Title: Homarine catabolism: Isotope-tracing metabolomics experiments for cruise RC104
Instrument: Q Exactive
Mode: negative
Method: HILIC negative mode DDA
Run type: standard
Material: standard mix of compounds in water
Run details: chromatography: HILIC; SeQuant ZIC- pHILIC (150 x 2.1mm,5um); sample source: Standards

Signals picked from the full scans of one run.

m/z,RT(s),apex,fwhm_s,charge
221.9774,605,2.2e4,19,-
135.0666,605,1.9e4,17,-
84.0191,605,1.7e4,11,-
104.0242,605,1.7e4,12,-
98.0347,605,1.4e4,17,-
184.0621,605,1.4e4,31,-
138.0298,605,1.3e4,8,-
107.0490,605,1.2e4,44,-
117.0545,605,1.0e4,21,-
148.0506,606,6.6e4,10,-
279.0949,606,6.3e4,16,-
131.0352,606,5.1e4,9,-
159.0667,606,4.1e4,14,-
322.1143,606,3.9e4,20,-
162.0665,606,3.3e4,10,-
144.0556,606,2.9e4,8,-
173.0824,606,2.8e4,6,-
168.0770,606,2.2e4,16,-
113.0344,606,2.0e4,19,-
150.0299,606,1.9e4,7,-
112.0392,606,1.7e4,39,-
208.9846,606,1.5e4,13,-
161.0823,606,1.4e4,38,-
132.0192,606,1.4e4,12,-
165.0773,606,1.3e4,8,-
135.0301,606,1.1e4,13,-
152.9703,607,4.3e4,17,-
125.0056,607,3.9e4,11,-
198.0780,607,2.2e4,17,-
156.0557,607,1.6e4,28,-
336.3272,607,1.4e4,21,-
116.0242,607,1.3e4,18,-
162.0776,607,1.2e4,32,-
166.0613,607,1.0e4,8,-
171.5156,609,6.3e4,15,-
96.0555,609,3.0e4,22,-
186.9941,609,2.3e4,29,-
63.9913,609,2.3e4,42,-
74.0234,609,2.0e4,6,-
215.9932,609,2.0e4,74,-
87.0187,609,1.3e4,41,-
91.9798,609,1.2e4,13,-
211.2801,610,4.4e4,11,-
181.9972,610,2.6e4,14,-
93.9717,610,2.2e4,9,-
149.9857,610,2.2e4,10,-
163.9990,610,2.0e4,17,-
165.9840,610,2.0e4,14,-
271.0041,610,1.9e4,9,-
239.9881,610,1.6e4,17,-
366.0222,610,1.5e4,13,-
221.9899,610,1.4e4,13,-
240.1119,610,1.4e4,10,-
110.9926,610,1.3e4,5,-
114.0185,611,4.2e4,21,-
378.1074,611,4.1e4,9,-
147.0666,611,3.8e4,17,-
384.0200,611,3.2e4,12,-
93.0082,611,3.1e4,19,-
116.0341,611,2.4e4,9,-
146.0350,611,2.2e4,14,-
90.0085,611,2.0e4,17,-
164.9872,611,1.6e4,21,-
345.0374,611,1.3e4,14,-
119.9749,611,1.2e4,12,-
445.1312,611,1.1e4,24,-
210.0779,611,1.1e4,23,-
129.0033,612,4.5e4,19,-
118.0035,612,2.6e4,25,-
275.0749,612,2.5e4,19,-
144.9809,612,1.1e4,10,-
163.0617,613,6.2e4,13,-
121.0508,613,5.4e4,19,-
171.0668,613,5.2e4,7,-
157.0511,613,4.9e4,17,-
186.0778,613,3.7e4,19,-
189.0775,613,3.4e4,12,-
146.0713,613,2.8e4,17,-
94.9917,613,2.2e4,45,-
119.0603,613,1.7e4,15,-
61.0025,613,1.5e4,24,-
114.0549,613,1.1e4,23,-
109.0759,615,1.4e4,8,-
275.0623,616,5.9e4,15,-
138.0220,616,4.6e4,15,-
61.0362,616,3.5e4,14,-
61.0255,616,2.0e4,36,-
139.0502,616,1.1e4,17,-
74.0235,619,2.6e4,25,-
282.9245,619,2.3e4,16,-
100.0028,619,1.6e4,23,-
92.9277,619,1.1e4,22,-
173.9278,620,3.7e4,13,-
141.0003,621,5.7e4,5,-
140.4613,621,5.0e4,14,-
152.0456,621,1.4e4,29,-
125.8983,621,1.4e4,25,-
140.4594,622,3.6e4,13,-
302.9104,622,1.9e4,9,-
134.8638,622,1.7e4,54,-
